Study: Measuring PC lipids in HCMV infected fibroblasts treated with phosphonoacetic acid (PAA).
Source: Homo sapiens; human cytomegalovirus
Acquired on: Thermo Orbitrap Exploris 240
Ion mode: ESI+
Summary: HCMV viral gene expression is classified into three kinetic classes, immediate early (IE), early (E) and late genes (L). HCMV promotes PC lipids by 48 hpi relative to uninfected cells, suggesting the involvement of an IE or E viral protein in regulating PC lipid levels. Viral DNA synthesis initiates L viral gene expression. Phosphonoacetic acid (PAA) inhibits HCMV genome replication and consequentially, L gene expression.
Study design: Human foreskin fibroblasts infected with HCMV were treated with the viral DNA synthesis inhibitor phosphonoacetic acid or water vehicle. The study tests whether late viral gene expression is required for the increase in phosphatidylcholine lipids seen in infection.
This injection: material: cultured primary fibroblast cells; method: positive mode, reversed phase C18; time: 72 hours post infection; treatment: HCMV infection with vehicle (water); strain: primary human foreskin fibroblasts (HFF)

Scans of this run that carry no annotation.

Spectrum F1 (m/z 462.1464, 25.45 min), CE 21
m/z, Intensität
271.879, 1.000
60.081, 0.978
150.809, 0.894
418.068, 0.868

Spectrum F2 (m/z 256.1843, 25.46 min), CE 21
m/z, Intensität
256.184, 1.000
194.009, 0.128
203.086, 0.103

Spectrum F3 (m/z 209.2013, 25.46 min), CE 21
m/z, Intensität
209.201, 1.000
96.907, 0.018

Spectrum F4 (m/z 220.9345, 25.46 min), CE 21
m/z, Intensität
203.085, 1.000
90.977, 0.871
220.935, 0.263
165.055, 0.170
83.914, 0.168
87.040, 0.162
87.014, 0.148
57.039, 0.146
86.990, 0.141

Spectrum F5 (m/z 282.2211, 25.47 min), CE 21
m/z, Intensität
282.222, 1.000
64.095, 0.189
110.057, 0.177
79.061, 0.167

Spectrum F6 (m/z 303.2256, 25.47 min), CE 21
m/z, Intensität
102.128, 1.000
88.042, 0.441
209.111, 0.421
194.798, 0.408
116.961, 0.398
69.084, 0.393
223.242, 0.392
227.273, 0.365
68.953, 0.355

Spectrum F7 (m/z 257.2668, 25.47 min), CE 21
m/z, Intensität
257.267, 1.000
223.066, 0.115
195.013, 0.083
54.014, 0.079
224.046, 0.079
50.913, 0.068

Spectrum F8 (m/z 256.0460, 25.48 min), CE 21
m/z, Intensität
256.046, 1.000
194.009, 0.467
84.044, 0.072
149.901, 0.070
77.922, 0.061

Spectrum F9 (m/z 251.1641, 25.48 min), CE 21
m/z, Intensität
251.164, 1.000
223.076, 0.213
98.984, 0.188
81.097, 0.179
236.187, 0.171
159.864, 0.152

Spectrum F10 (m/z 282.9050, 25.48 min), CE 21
m/z, Intensität
111.898, 1.000
136.046, 0.998

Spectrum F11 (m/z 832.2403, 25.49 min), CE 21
m/z, Intensität
832.241, 1.000
355.070, 0.569
299.062, 0.160
221.085, 0.126
225.043, 0.120
415.038, 0.120
281.052, 0.102
149.045, 0.100
239.096, 0.074
429.093, 0.069

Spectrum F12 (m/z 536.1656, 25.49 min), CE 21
m/z, Intensität
536.166, 1.000
299.062, 0.654
415.037, 0.635
72.094, 0.471
281.052, 0.415
528.362, 0.407
438.347, 0.391
99.002, 0.348

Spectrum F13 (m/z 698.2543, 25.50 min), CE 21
m/z, Intensität
698.256, 1.000
203.085, 0.968
239.095, 0.469
221.085, 0.449
295.103, 0.323
369.123, 0.299
225.043, 0.280
596.526, 0.212
463.380, 0.195
281.049, 0.184

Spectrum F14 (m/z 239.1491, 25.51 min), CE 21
m/z, Intensität
102.128, 1.000
239.146, 0.991
91.103, 0.455
89.060, 0.445

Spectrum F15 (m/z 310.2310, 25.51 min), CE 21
m/z, Intensität
310.231, 1.000
207.186, 0.298
182.941, 0.162
291.752, 0.162
166.951, 0.141
160.876, 0.140

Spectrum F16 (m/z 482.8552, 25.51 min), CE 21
m/z, Intensität
203.086, 1.000
305.088, 0.210
87.980, 0.202
336.659, 0.191
256.982, 0.174
305.122, 0.169
444.946, 0.169

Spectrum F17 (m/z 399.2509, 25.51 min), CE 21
m/z, Intensität
110.918, 1.000
87.517, 0.861
244.625, 0.856
103.773, 0.808
56.588, 0.731
143.602, 0.727
81.224, 0.725
57.623, 0.683

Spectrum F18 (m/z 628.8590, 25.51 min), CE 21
m/z, Intensität
203.086, 1.000
202.066, 0.241
433.168, 0.178
424.896, 0.162
367.986, 0.158
137.116, 0.157
584.419, 0.154
152.855, 0.153
201.040, 0.150
172.928, 0.146

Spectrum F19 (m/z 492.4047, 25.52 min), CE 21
m/z, Intensität
102.128, 1.000
203.085, 0.919
158.964, 0.442
220.934, 0.240
59.973, 0.218
97.048, 0.207
473.375, 0.191
473.652, 0.182
81.103, 0.182
469.206, 0.169

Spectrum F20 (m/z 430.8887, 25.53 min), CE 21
m/z, Intensität
202.078, 1.000
158.964, 0.546
430.887, 0.235
192.857, 0.208
74.974, 0.193
160.057, 0.178
285.274, 0.165
386.204, 0.161

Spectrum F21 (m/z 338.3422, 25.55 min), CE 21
m/z, Intensität
338.342, 1.000
202.078, 0.988
203.084, 0.197
87.077, 0.143
293.144, 0.142

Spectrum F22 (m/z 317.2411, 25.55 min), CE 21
m/z, Intensität
202.077, 1.000
102.128, 0.444
107.943, 0.199
131.116, 0.196

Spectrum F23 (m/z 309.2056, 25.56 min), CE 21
m/z, Intensität
202.078, 1.000
309.206, 0.271
221.117, 0.194
203.082, 0.185
91.094, 0.157
66.059, 0.145
54.018, 0.135

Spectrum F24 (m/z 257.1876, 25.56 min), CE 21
m/z, Intensität
257.187, 1.000
202.078, 0.738
203.084, 0.170
240.274, 0.123
150.964, 0.105

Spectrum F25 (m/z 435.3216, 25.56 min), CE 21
m/z, Intensität
202.078, 1.000
419.987, 0.161
215.775, 0.154
98.984, 0.147
224.812, 0.147
50.974, 0.146
140.032, 0.136

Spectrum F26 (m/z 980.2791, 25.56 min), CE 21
m/z, Intensität
202.077, 1.000
657.053, 0.173
349.930, 0.170
771.966, 0.156
323.014, 0.154
188.800, 0.150

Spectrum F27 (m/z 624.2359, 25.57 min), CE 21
m/z, Intensität
203.085, 1.000
624.237, 0.449
221.085, 0.247
67.979, 0.217
532.650, 0.205
225.043, 0.184
295.103, 0.181
239.095, 0.170
348.680, 0.168
80.978, 0.165

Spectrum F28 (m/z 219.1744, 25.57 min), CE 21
m/z, Intensität
219.174, 1.000
200.976, 0.058
49.021, 0.055
138.818, 0.053
67.003, 0.053

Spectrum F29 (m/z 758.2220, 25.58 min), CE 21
m/z, Intensität
758.221, 1.000
299.061, 0.349
359.028, 0.188
355.070, 0.153
503.108, 0.124
429.089, 0.123
281.050, 0.117
415.036, 0.095
341.018, 0.087
239.095, 0.079

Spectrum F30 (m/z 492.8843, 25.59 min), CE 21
m/z, Intensität
203.085, 1.000
102.128, 0.810
158.964, 0.381
492.884, 0.190
142.988, 0.149
141.953, 0.138
72.085, 0.129
297.002, 0.128
190.175, 0.127
198.071, 0.124

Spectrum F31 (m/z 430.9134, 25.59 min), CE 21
m/z, Intensität
203.086, 1.000
158.964, 0.384
105.888, 0.183
70.979, 0.169
101.917, 0.169
247.767, 0.165
152.126, 0.163
86.053, 0.162
316.143, 0.156

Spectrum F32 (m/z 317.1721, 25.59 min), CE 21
m/z, Intensität
102.128, 1.000
317.172, 0.550
299.161, 0.303
210.237, 0.247

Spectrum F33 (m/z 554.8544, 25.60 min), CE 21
m/z, Intensität
203.085, 1.000
129.982, 0.194
376.142, 0.169
105.929, 0.161
400.764, 0.159
81.050, 0.153
478.883, 0.143

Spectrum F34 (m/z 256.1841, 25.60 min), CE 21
m/z, Intensität
256.184, 1.000
194.010, 0.112
203.085, 0.094
122.149, 0.018
168.070, 0.015
228.078, 0.014
117.129, 0.013

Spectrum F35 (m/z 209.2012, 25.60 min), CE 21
m/z, Intensität
209.201, 1.000
149.023, 0.033
71.976, 0.019
69.893, 0.018
83.914, 0.018

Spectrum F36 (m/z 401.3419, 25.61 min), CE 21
m/z, Intensität
219.755, 1.000
54.283, 0.939
76.022, 0.934
71.612, 0.922
70.023, 0.917
167.470, 0.910
231.670, 0.909
167.764, 0.907
77.628, 0.899
97.576, 0.891

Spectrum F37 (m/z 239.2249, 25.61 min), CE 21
m/z, Intensität
203.085, 1.000
102.128, 0.373
68.069, 0.175
113.915, 0.135
119.947, 0.121

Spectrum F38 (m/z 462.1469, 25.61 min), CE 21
m/z, Intensität
50.235, 1.000
136.431, 0.974
162.308, 0.936
79.306, 0.863
326.881, 0.850
116.458, 0.835
60.317, 0.819
112.768, 0.807
56.023, 0.802
268.625, 0.801

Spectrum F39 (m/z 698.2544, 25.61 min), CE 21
m/z, Intensität
474.052, 1.000
531.656, 0.974
200.879, 0.838
185.985, 0.829

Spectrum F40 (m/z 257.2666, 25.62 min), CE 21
m/z, Intensität
257.267, 1.000
92.102, 0.072
99.873, 0.072
70.027, 0.069
157.961, 0.068
253.115, 0.067
52.989, 0.064
238.251, 0.063
85.107, 0.063
197.888, 0.060

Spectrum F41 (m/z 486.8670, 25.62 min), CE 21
m/z, Intensität
203.085, 1.000
350.893, 0.156
158.964, 0.147
405.404, 0.146
64.977, 0.142
381.181, 0.140
189.204, 0.128
356.677, 0.128
463.493, 0.127
187.782, 0.124

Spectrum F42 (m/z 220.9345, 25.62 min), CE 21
m/z, Intensität
90.977, 1.000
165.055, 0.370
220.934, 0.318
56.958, 0.270
150.139, 0.266
128.997, 0.256

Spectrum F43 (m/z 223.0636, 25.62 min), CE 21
m/z, Intensität
223.064, 1.000
149.023, 0.270
66.988, 0.173
105.034, 0.171
176.912, 0.171
63.028, 0.170

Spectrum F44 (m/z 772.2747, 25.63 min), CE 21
m/z, Intensität
203.085, 1.000
772.272, 0.645
582.582, 0.209
384.041, 0.209
687.638, 0.206
315.379, 0.202
96.029, 0.192
133.177, 0.188
476.427, 0.176

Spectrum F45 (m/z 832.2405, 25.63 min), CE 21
m/z, Intensität
832.239, 1.000
355.070, 0.594
299.061, 0.213
359.029, 0.138
281.052, 0.136
149.045, 0.101
221.084, 0.092
341.017, 0.081
225.043, 0.068
731.016, 0.067

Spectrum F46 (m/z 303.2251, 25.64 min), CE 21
m/z, Intensität
203.086, 1.000
102.128, 0.511
54.057, 0.203
285.998, 0.202

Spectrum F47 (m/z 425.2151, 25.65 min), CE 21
m/z, Intensität
158.963, 1.000
425.215, 0.793
276.706, 0.229
84.907, 0.215
56.042, 0.192

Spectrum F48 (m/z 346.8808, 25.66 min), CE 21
m/z, Intensität
203.086, 1.000
80.948, 0.333
274.102, 0.159
312.719, 0.156

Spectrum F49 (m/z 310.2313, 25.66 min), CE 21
m/z, Intensität
310.232, 1.000
207.185, 0.556
125.107, 0.289
67.066, 0.204
63.956, 0.194
144.815, 0.190

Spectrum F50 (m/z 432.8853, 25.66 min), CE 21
m/z, Intensität
432.886, 1.000
185.358, 0.769
65.834, 0.711
87.456, 0.672
69.588, 0.669
138.078, 0.665
76.082, 0.664
71.763, 0.650
234.527, 0.643
54.758, 0.641

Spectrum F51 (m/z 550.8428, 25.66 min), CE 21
m/z, Intensität
203.086, 1.000
236.008, 0.183
168.900, 0.182
463.894, 0.178
151.075, 0.166

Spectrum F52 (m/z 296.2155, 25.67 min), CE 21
m/z, Intensität
296.216, 1.000
207.186, 0.382
203.085, 0.352
125.107, 0.198
149.060, 0.062
100.082, 0.060
139.982, 0.059

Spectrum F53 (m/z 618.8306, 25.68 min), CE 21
m/z, Intensität
229.208, 1.000
82.945, 0.984
232.846, 0.983
466.399, 0.908
78.065, 0.903
187.886, 0.903
138.963, 0.792
105.022, 0.789

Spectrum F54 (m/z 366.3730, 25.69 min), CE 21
m/z, Intensität
366.372, 1.000
210.746, 0.381
121.524, 0.367
355.454, 0.335
58.114, 0.309
52.794, 0.305
110.220, 0.302

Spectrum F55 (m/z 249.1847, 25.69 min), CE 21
m/z, Intensität
249.184, 1.000
122.861, 0.135
181.129, 0.127
182.228, 0.126
160.209, 0.125

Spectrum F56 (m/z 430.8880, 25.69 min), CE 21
m/z, Intensität
158.964, 1.000
99.854, 0.289
346.669, 0.268

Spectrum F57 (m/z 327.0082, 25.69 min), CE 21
m/z, Intensität
203.085, 1.000
122.086, 0.198
179.947, 0.182
186.232, 0.164

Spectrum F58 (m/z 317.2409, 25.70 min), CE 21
m/z, Intensität
102.128, 1.000
152.813, 0.593
54.999, 0.541
54.974, 0.512
249.205, 0.488
82.943, 0.477
177.176, 0.446
70.098, 0.437
194.045, 0.429
165.125, 0.427

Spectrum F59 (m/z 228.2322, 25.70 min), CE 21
m/z, Intensität
228.232, 1.000
215.217, 0.077
94.872, 0.065

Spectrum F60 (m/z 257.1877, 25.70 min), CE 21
m/z, Intensität
257.188, 1.000
203.085, 0.601
181.222, 0.107
232.259, 0.106
104.082, 0.098
99.131, 0.087

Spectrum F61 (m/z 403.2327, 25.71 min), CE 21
m/z, Intensität
204.666, 1.000
111.293, 0.910
192.834, 0.909
126.109, 0.896

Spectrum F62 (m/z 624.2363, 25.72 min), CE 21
m/z, Intensität
203.085, 1.000
624.235, 0.992
295.104, 0.352
239.095, 0.345
607.211, 0.242
372.218, 0.240
613.847, 0.237
260.805, 0.226
360.270, 0.224
243.898, 0.219

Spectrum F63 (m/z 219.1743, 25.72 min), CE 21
m/z, Intensität
219.174, 1.000
68.133, 0.062
54.869, 0.059
131.072, 0.053
91.666, 0.051

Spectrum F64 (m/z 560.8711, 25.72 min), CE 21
m/z, Intensität
203.085, 1.000
158.964, 0.267
159.836, 0.155
85.112, 0.147

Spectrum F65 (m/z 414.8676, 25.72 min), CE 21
m/z, Intensität
203.085, 1.000
119.085, 0.188
101.955, 0.177
80.948, 0.166
126.111, 0.148
56.041, 0.146
205.103, 0.140
100.916, 0.139
70.960, 0.135

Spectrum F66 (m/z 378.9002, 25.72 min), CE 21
m/z, Intensität
143.982, 1.000
59.750, 0.938
180.395, 0.935
344.509, 0.885
107.165, 0.832
110.537, 0.823
79.609, 0.817
228.283, 0.809
339.081, 0.803
128.683, 0.797

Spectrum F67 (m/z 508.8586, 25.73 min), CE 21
m/z, Intensität
338.384, 1.000
234.764, 0.929
103.403, 0.917
293.473, 0.874
72.315, 0.845
126.731, 0.826
293.498, 0.809

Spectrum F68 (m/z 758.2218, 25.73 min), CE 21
m/z, Intensität
758.221, 1.000
299.062, 0.391
359.029, 0.152
503.108, 0.142
355.070, 0.130
429.088, 0.125
415.036, 0.122
239.095, 0.092
281.052, 0.078
221.085, 0.061

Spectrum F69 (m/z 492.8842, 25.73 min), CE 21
m/z, Intensität
102.128, 1.000
158.964, 0.296
216.202, 0.199
489.477, 0.174
373.212, 0.165
226.021, 0.160
482.833, 0.151
154.176, 0.149
212.780, 0.146

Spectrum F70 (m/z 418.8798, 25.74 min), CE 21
m/z, Intensität
202.078, 1.000
144.171, 0.212
71.085, 0.207
99.091, 0.200
101.054, 0.199
176.012, 0.192
53.912, 0.187
212.185, 0.177
87.000, 0.170

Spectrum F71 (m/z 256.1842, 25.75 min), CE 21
m/z, Intensität
256.184, 1.000
194.009, 0.131
202.078, 0.068
52.942, 0.018
191.105, 0.017
245.094, 0.015

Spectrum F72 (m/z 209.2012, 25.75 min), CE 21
m/z, Intensität
209.201, 1.000
202.077, 0.106
203.082, 0.029
57.913, 0.021
160.073, 0.021
197.220, 0.021
181.933, 0.021
91.886, 0.020
181.079, 0.020
141.956, 0.019

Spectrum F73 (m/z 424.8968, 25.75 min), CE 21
m/z, Intensität
202.078, 1.000
158.964, 0.917
424.896, 0.416
70.094, 0.184
184.777, 0.156
154.074, 0.156
161.052, 0.152
199.055, 0.151

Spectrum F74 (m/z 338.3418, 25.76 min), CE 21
m/z, Intensität
338.341, 1.000
202.078, 0.794
256.044, 0.151
91.887, 0.146
72.991, 0.124

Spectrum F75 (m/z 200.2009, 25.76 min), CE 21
m/z, Intensität
200.201, 1.000
140.143, 0.279

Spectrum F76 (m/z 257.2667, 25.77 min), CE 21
m/z, Intensität
257.267, 1.000
202.078, 0.487
78.887, 0.078
195.011, 0.072
111.122, 0.070
133.105, 0.070
75.071, 0.070
58.910, 0.065

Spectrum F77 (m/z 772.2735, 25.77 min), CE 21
m/z, Intensität
202.078, 1.000
772.269, 0.363
406.200, 0.241
295.084, 0.203
281.752, 0.188
356.338, 0.187
451.038, 0.181
641.891, 0.180
430.258, 0.178
687.682, 0.175

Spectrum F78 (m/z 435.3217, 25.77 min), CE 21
m/z, Intensität
202.078, 1.000
203.084, 0.176
422.022, 0.143
69.028, 0.140
256.883, 0.135
69.926, 0.134
404.050, 0.119

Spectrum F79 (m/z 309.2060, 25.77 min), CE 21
m/z, Intensität
202.078, 1.000
309.206, 0.301
88.021, 0.193
194.090, 0.187
221.118, 0.187

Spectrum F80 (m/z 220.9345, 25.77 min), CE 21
m/z, Intensität
202.078, 1.000
90.977, 0.443
137.135, 0.195
165.054, 0.167
53.915, 0.147

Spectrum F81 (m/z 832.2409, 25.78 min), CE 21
m/z, Intensität
832.241, 1.000
355.069, 0.637
203.085, 0.483
299.062, 0.173
239.096, 0.130
415.036, 0.112
281.052, 0.098
221.084, 0.091
149.045, 0.070
359.030, 0.062

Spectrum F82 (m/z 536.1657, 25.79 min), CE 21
m/z, Intensität
536.164, 1.000
299.062, 0.507
118.691, 0.437
201.748, 0.375
58.199, 0.357
389.940, 0.356
94.639, 0.324
89.396, 0.323
60.858, 0.318

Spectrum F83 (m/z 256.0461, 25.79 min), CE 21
m/z, Intensität
256.046, 1.000
194.009, 0.669
202.065, 0.132

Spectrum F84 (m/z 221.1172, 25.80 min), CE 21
m/z, Intensität
221.117, 1.000
90.977, 0.231
99.004, 0.068

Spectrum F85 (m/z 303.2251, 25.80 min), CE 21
m/z, Intensität
102.128, 1.000
152.155, 0.343
92.876, 0.278
127.845, 0.256

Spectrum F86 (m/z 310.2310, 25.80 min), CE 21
m/z, Intensität
310.231, 1.000
207.185, 0.545
85.083, 0.212
272.786, 0.206

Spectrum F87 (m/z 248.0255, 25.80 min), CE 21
m/z, Intensität
248.025, 1.000
174.972, 0.377
79.083, 0.168
102.052, 0.168
92.084, 0.161
226.937, 0.160

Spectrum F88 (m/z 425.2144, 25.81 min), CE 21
m/z, Intensität
203.085, 1.000
425.213, 0.573
158.964, 0.454
334.078, 0.133
179.933, 0.132
111.021, 0.127
124.154, 0.122
102.955, 0.118
64.978, 0.115

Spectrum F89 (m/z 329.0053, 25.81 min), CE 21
m/z, Intensität
289.099, 1.000
323.976, 0.919
185.793, 0.874
257.233, 0.824
52.974, 0.767
234.204, 0.739

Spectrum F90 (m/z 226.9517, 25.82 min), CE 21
m/z, Intensität
203.086, 1.000
90.977, 0.584
158.964, 0.396
89.041, 0.231
57.928, 0.227
104.002, 0.221
104.115, 0.219
77.987, 0.216

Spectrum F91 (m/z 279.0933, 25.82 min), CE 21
m/z, Intensität
149.023, 1.000
279.094, 0.925
167.034, 0.182
80.948, 0.160
258.982, 0.123
130.934, 0.118
58.982, 0.116
120.102, 0.108
216.995, 0.104
69.084, 0.103

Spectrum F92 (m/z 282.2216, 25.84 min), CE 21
m/z, Intensität
282.222, 1.000
202.066, 0.320
73.063, 0.190
147.122, 0.189
223.986, 0.177
267.091, 0.176
74.931, 0.161

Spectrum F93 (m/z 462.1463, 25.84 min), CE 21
m/z, Intensität
106.874, 1.000
441.522, 0.845
89.054, 0.842
329.003, 0.818

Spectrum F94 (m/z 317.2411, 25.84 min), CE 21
m/z, Intensität
203.085, 1.000
102.128, 0.614
75.935, 0.152
112.115, 0.151
255.105, 0.145
91.063, 0.144
69.057, 0.127

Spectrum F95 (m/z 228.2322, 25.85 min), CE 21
m/z, Intensität
228.232, 1.000
72.043, 0.060
205.999, 0.060
116.986, 0.054

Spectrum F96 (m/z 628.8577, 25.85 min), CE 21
m/z, Intensität
399.488, 1.000
546.321, 0.829
259.065, 0.766
282.787, 0.755
215.085, 0.698
270.251, 0.679
155.842, 0.648

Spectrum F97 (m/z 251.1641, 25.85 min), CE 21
m/z, Intensität
251.164, 1.000
98.984, 0.176
136.114, 0.175
240.728, 0.150
102.848, 0.141

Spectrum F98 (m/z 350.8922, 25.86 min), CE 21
m/z, Intensität
60.882, 1.000
68.625, 0.978
55.638, 0.952
87.224, 0.950
176.923, 0.947
65.773, 0.945
199.288, 0.897
90.977, 0.894
87.646, 0.882

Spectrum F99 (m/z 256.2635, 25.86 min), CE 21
m/z, Intensität
256.263, 1.000
194.010, 0.094

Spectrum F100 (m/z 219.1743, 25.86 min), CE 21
m/z, Intensität
219.174, 1.000
203.071, 0.050
90.002, 0.049
56.012, 0.049
101.929, 0.046
